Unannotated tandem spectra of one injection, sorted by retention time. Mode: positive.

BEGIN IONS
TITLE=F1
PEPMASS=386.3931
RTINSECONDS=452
91.0577 2
97.0721 2
148.9888 2
170.1246 2
203.1913 2
277.2082 2
295.8972 2
310.3571 1
316.8778 2
324.3637 2
335.3290 2
338.3695 4
350.3700 3
366.3730 2
368.3888 18
369.3928 6
384.3770 2
386.3977 100
END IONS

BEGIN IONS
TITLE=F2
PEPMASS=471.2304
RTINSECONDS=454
133.0948 52
225.0572 59
255.2133 45
283.1270 43
285.2375 78
329.1941 39
369.2210 44
381.3277 40
405.2810 44
407.3472 49
411.3096 44
438.2869 81
438.3261 45
438.7795 52
439.7967 100
457.3918 56
469.3237 52
469.3723 47
END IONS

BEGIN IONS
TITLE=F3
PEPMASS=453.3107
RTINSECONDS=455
109.1012 13
146.1270 18
189.1600 17
199.1460 13
214.1186 13
289.1401 14
325.2875 13
341.2375 22
357.2344 13
370.3003 18
395.1198 15
413.2737 17
415.2263 21
416.7690 20
433.2595 17
450.3233 14
451.3028 40
453.3156 100
END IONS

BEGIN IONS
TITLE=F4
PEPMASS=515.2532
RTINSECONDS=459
123.0792 48
142.9373 44
144.9384 46
170.9901 52
189.1736 60
195.1246 52
197.2377 48
239.1465 54
333.2400 52
397.2747 50
407.4111 56
411.2891 83
417.3011 45
435.3690 100
503.8760 56
512.8287 59
513.3066 50
513.3506 82
END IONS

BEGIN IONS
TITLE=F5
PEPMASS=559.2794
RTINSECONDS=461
87.1239 6
131.0883 5
133.0899 6
212.0756 6
227.9594 5
283.2650 8
311.1846 5
329.3018 6
355.1827 5
479.3826 9
523.3021 6
523.8266 5
524.3165 6
533.3163 5
534.6639 5
545.1529 6
545.3899 5
559.2850 100
END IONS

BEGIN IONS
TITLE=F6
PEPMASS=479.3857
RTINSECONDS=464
89.0574 30
107.0691 29
133.0831 44
177.1186 38
198.2284 34
221.1371 32
265.1555 32
283.1727 100
283.2620 70
286.0883 37
329.3067 58
375.3498 34
391.3422 49
418.9820 30
443.3609 37
457.3190 33
477.3650 32
479.3871 77
END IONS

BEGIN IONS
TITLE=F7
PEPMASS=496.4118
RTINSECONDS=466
133.0882 26
158.9648 31
215.9075 25
249.1885 27
250.2013 26
258.2459 23
265.1555 23
283.1774 30
283.2688 24
328.3133 26
363.9313 26
425.2919 31
437.3439 25
463.3403 26
479.3989 100
481.4029 27
494.3266 27
496.4190 66
END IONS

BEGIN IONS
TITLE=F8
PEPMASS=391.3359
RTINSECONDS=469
92.0535 35
133.0832 36
195.1200 42
251.0584 35
255.1655 26
263.1597 31
277.2069 35
285.1870 55
298.3330 25
315.1970 30
325.2646 31
347.3124 31
349.2774 32
350.2899 26
388.4122 44
389.4018 29
389.7061 22
391.3417 100
END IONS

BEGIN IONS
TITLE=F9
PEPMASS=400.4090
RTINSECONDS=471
121.9644 6
171.1374 21
265.7555 6
283.2694 8
287.1195 5
287.1903 4
345.9190 6
348.3183 6
352.3971 7
353.4093 6
354.3958 5
359.2383 8
382.4118 9
383.3941 8
384.4148 5
398.3267 7
398.3982 5
400.4135 100
END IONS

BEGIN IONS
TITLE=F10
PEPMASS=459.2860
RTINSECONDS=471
151.1118 24
159.1093 19
199.0251 22
284.2264 18
289.1297 19
294.2115 20
311.3114 19
327.3043 20
345.2234 22
362.2285 26
406.8168 23
424.2787 27
430.8141 22
437.2497 20
449.2972 18
456.3179 33
457.3494 71
459.2887 100
END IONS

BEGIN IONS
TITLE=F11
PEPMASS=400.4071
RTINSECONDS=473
138.8596 22
171.1411 40
172.1345 40
209.1930 27
224.1860 45
227.0201 21
237.1469 36
309.2008 29
335.2195 27
349.1620 33
351.8562 26
352.3967 36
353.4148 27
354.3059 26
375.3345 20
382.4016 100
383.4078 32
395.1076 20
END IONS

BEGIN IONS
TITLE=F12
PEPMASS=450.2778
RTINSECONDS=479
123.1192 100
143.0992 74
210.1124 65
239.0451 92
282.2368 60
309.2690 83
310.2869 63
322.8188 69
328.2757 82
331.2303 66
338.6686 85
382.3012 68
403.2839 66
414.2858 95
414.7356 71
429.3696 69
430.3716 62
447.3841 68
END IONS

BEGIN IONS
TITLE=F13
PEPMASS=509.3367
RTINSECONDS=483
133.0996 22
141.0731 20
147.1176 26
239.2421 23
256.2891 21
275.2519 22
279.2388 22
283.1772 20
319.2206 22
325.1044 21
422.7757 20
427.3265 26
436.9545 24
473.3639 19
486.3522 22
493.4051 25
507.3249 100
507.8254 37
END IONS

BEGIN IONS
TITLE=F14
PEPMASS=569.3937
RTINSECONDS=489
127.0724 5
137.0128 7
302.0710 8
359.1740 6
362.9127 6
381.9105 5
395.0679 5
395.3488 6
430.9214 7
437.2611 8
443.3136 5
513.6537 6
564.4113 5
564.6477 6
566.2380 6
567.3345 6
567.8162 6
569.3991 100
END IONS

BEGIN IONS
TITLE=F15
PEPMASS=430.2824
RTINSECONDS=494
143.0896 17
179.0417 17
180.1032 17
192.9813 17
226.9543 58
228.9495 14
295.9553 19
311.3289 18
312.2920 14
362.9285 15
369.1825 21
383.3512 14
393.3727 18
414.3262 15
427.3715 14
428.3514 14
428.3853 17
430.2856 100
END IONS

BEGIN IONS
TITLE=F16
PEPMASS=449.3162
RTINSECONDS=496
109.0658 13
137.1318 11
216.9207 8
256.8119 10
261.0331 15
266.9901 7
293.0623 6
315.2218 8
342.9235 8
343.1668 7
360.2540 7
371.1663 9
381.3045 10
397.1638 7
410.7204 9
411.3135 9
422.7020 8
449.3226 100
END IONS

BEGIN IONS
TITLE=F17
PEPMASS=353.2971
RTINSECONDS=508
109.0491 3
113.0742 4
154.0560 4
175.9075 4
185.1545 3
211.1956 4
216.9206 3
260.0948 4
273.9621 4
286.9677 3
295.2826 4
300.0853 4
313.2944 4
325.6786 4
331.2986 12
332.3013 11
350.3271 6
353.3020 100
END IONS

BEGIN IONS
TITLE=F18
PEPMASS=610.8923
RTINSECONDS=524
105.1378 12
191.1084 11
207.0995 10
255.2289 12
352.2593 14
564.6996 14
566.0059 14
576.1799 11
576.3854 10
587.7950 12
591.5262 10
596.5189 16
597.0333 12
607.4791 10
607.7266 15
608.4244 12
609.0820 12
610.8942 100
END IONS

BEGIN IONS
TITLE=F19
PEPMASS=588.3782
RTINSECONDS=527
135.0035 19
195.0969 19
284.2769 24
309.2761 23
334.1674 21
362.9185 24
427.3606 21
491.1176 21
507.4304 22
524.8203 24
530.4117 22
534.7662 27
537.6791 26
552.8488 23
554.3427 20
554.8724 26
586.4501 23
588.3849 100
END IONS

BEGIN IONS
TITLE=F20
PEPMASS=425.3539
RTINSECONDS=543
123.0793 57
149.1329 47
159.1370 83
185.1383 52
201.8345 66
202.2589 76
259.2449 48
302.8951 71
310.9498 100
311.9439 66
347.0714 60
361.3654 55
383.8073 48
409.3781 55
411.3619 57
420.6869 50
423.1931 74
423.3528 62
END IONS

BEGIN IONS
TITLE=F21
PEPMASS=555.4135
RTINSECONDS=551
174.0775 11
193.2384 18
226.9629 21
254.2821 13
325.2655 14
352.8983 13
353.0516 11
354.8828 25
362.9104 15
371.1083 16
407.1537 12
450.9521 14
471.2610 12
508.6899 16
531.3005 14
552.3813 15
552.5625 12
555.4207 100
END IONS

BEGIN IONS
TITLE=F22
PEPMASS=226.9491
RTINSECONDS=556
100.0278 25
158.1767 34
158.9662 100
184.1132 20
END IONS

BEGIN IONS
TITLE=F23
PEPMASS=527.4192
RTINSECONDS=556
138.8595 29
225.2719 40
226.9480 42
232.1012 16
271.0149 48
271.0542 35
289.1431 40
301.2068 36
317.9449 27
378.4023 39
458.8440 31
483.5202 41
504.3405 39
506.6541 71
507.4026 37
521.6191 34
524.5781 35
525.4115 100
END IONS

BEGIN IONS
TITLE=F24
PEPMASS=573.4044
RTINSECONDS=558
160.8890 41
164.2005 46
190.9788 46
263.1269 45
295.8109 43
317.1772 47
321.1930 39
404.9114 39
437.0450 41
439.2447 42
536.8611 47
538.3564 40
553.4279 41
570.1608 41
570.9214 43
571.3599 100
571.3973 51
573.4064 74
END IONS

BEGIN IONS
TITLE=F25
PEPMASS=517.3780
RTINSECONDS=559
107.9688 49
119.0865 55
123.0437 62
183.1662 59
213.1319 59
216.9173 69
226.9527 75
233.1126 100
235.1261 63
235.7968 49
242.9253 65
262.1528 52
288.7435 73
475.4393 56
509.1385 52
514.3660 55
514.5556 68
515.3655 59
END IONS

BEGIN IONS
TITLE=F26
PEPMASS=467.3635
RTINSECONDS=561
128.9548 55
159.1115 100
255.2157 49
256.0304 98
265.9529 49
305.2301 64
319.2126 73
328.9115 49
390.4127 44
411.3748 80
429.3602 73
429.4122 56
444.1429 53
461.9009 40
END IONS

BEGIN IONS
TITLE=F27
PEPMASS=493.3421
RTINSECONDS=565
109.1072 7
226.9503 10
256.9709 7
290.9359 6
327.2534 9
347.2153 5
349.2209 6
350.2185 9
350.2483 6
389.3322 8
425.1558 7
435.0334 6
445.3520 9
455.1331 6
491.3659 16
491.4253 6
491.4826 7
493.3483 100
END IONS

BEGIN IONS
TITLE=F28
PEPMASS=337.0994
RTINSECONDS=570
165.1605 10
170.1497 11
206.9928 15
226.2221 13
254.1670 6
254.2400 10
263.1554 13
270.9713 11
296.1116 5
321.3080 8
335.1744 9
335.2181 11
337.1014 100
END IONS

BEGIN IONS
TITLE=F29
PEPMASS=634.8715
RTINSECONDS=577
90.9799 22
226.9511 100
362.9249 20
429.3452 16
430.9087 34
431.9154 17
498.8228 20
498.9004 93
523.8953 16
566.8977 28
600.1118 15
600.3843 54
600.8875 38
603.1338 19
610.4031 14
631.4493 17
632.4535 19
634.8754 36
END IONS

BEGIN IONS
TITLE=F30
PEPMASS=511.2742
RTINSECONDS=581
142.9398 100
226.9452 20
242.9258 20
310.8797 20
362.9450 22
469.3231 24
469.3710 21
494.3914 31
508.3989 16
509.3058 18
509.5259 17
509.5754 15
END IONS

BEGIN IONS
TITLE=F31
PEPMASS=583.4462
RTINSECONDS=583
164.9169 13
239.1219 11
242.9257 12
243.9381 12
244.9993 11
282.2835 11
315.2924 11
483.2185 11
533.4135 13
559.6174 16
579.3617 13
579.8936 19
580.3922 11
580.7135 17
581.0500 16
581.2796 13
581.3878 14
583.4530 100
END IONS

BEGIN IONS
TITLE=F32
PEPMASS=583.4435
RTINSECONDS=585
158.9590 29
246.9882 35
327.2184 31
378.8949 28
386.9415 29
447.8983 30
501.8192 32
562.0411 29
564.6441 42
580.3832 100
580.4363 31
580.7134 38
580.7413 79
580.8847 57
581.0535 37
581.1318 46
581.3772 36
581.5355 29
END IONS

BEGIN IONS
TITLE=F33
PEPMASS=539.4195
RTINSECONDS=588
140.1528 27
264.9358 33
321.0943 27
338.1089 22
373.0405 21
378.8950 23
400.4555 20
473.3472 26
488.6732 28
504.3149 22
505.1153 22
516.3560 36
521.2522 23
536.3421 26
536.8585 26
537.4536 30
537.8726 23
539.4274 100
END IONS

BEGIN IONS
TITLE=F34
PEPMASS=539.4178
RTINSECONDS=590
158.9638 82
244.9370 55
269.9610 73
270.9659 53
333.2365 67
346.3857 53
401.2000 67
404.9202 80
406.9574 53
430.9351 68
443.2803 48
468.3193 47
474.2996 77
536.3719 100
536.8668 82
537.3835 95
537.4527 47
537.7065 93
END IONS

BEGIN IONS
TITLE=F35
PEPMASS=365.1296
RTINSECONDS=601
173.9094 25
251.1875 22
361.1569 25
362.4403 11
365.1319 100
END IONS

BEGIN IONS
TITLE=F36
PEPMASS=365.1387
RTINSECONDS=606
177.8317 43
204.9852 74
205.1134 14
240.7649 44
261.1034 37
365.1382 100
END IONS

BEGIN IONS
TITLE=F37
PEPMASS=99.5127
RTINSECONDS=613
77.5505 100
END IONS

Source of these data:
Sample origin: Homo sapiens
Mass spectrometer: maXis
Study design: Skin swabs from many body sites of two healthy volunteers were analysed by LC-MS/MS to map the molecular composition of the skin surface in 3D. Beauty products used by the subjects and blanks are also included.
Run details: clinical group: healthy; material: skin swab; extract: ethanol-water (1:1); method: electrospray ionization (positive), C18 reverse phase, maXis Impact
Data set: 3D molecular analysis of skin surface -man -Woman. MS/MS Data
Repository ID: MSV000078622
